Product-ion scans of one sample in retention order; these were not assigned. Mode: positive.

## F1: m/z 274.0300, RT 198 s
- 92.0494 | 309
- 93.0527 | 354
- 108.0442 | 553
- 109.0477 | 645
- 111.0635 | 64
- 156.0114 | 610
- 157.0149 | 1000
- 158.0066 | 634
- 159.0102 | 898
- 274.0299 | 487

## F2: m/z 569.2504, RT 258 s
- 124.0868 | 23
- 129.0932 | 26
- 204.0431 | 32
- 219.1622 | 26
- 279.0916 | 48
- 291.0909 | 150
- 398.1289 | 118
- 569.2423 | 1000

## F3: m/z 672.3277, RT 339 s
- 268.0968 | 1000
- 286.1073 | 295
- 314.1387 | 346

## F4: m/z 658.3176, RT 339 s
- 268.0968 | 1000
- 286.1074 | 300
- 314.1387 | 379

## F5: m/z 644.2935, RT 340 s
- 268.0968 | 1000
- 286.1074 | 306
- 314.1386 | 260

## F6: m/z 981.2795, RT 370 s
- 91.0573 | 585
- 149.0449 | 215
- 167.0554 | 459
- 225.0430 | 384
- 239.0951 | 461
- 299.0616 | 1000
- 300.0625 | 307
- 355.0708 | 286
- 359.0291 | 481
- 360.0294 | 262

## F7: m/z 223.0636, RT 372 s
- 103.4259 | 128
- 108.8311 | 120
- 141.5858 | 135
- 164.0816 | 1000
- 178.7620 | 139
- 209.0124 | 203
- 223.0636 | 585

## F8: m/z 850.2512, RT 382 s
- 91.0574 | 500
- 167.0553 | 161
- 223.0643 | 213
- 225.0434 | 161
- 285.0096 | 707
- 299.0620 | 567
- 355.0697 | 1000
- 359.0289 | 457
- 371.1016 | 205
- 429.0858 | 217

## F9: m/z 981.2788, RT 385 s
- 91.0574 | 575
- 167.0557 | 426
- 225.0428 | 349
- 239.0953 | 496
- 285.0099 | 219
- 299.0616 | 1000
- 300.0622 | 360
- 355.0702 | 281
- 359.0287 | 453
- 360.0288 | 227

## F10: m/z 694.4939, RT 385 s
- 327.0781 | 106
- 383.1402 | 297
- 439.2032 | 568
- 495.2656 | 1000
- 551.3286 | 452
- 607.3905 | 517
- 663.4543 | 371

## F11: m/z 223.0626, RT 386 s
- 99.9003 | 99
- 164.0820 | 1000
- 181.1085 | 141
- 223.0625 | 371

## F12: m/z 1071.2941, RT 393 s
- 91.0574 | 226
- 167.0551 | 157
- 237.0794 | 1000
- 238.0803 | 233
- 239.0953 | 179
- 299.0611 | 322
- 300.0639 | 143
- 355.0700 | 199
- 356.0692 | 134
- 359.0293 | 122

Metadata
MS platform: Q Exactive
Preparation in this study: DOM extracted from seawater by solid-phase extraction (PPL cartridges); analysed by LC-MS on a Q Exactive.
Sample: method: Q Exactive LC-MS; run type: pooled QC
Title: DOM - Curacao Coral Reef
Keywords: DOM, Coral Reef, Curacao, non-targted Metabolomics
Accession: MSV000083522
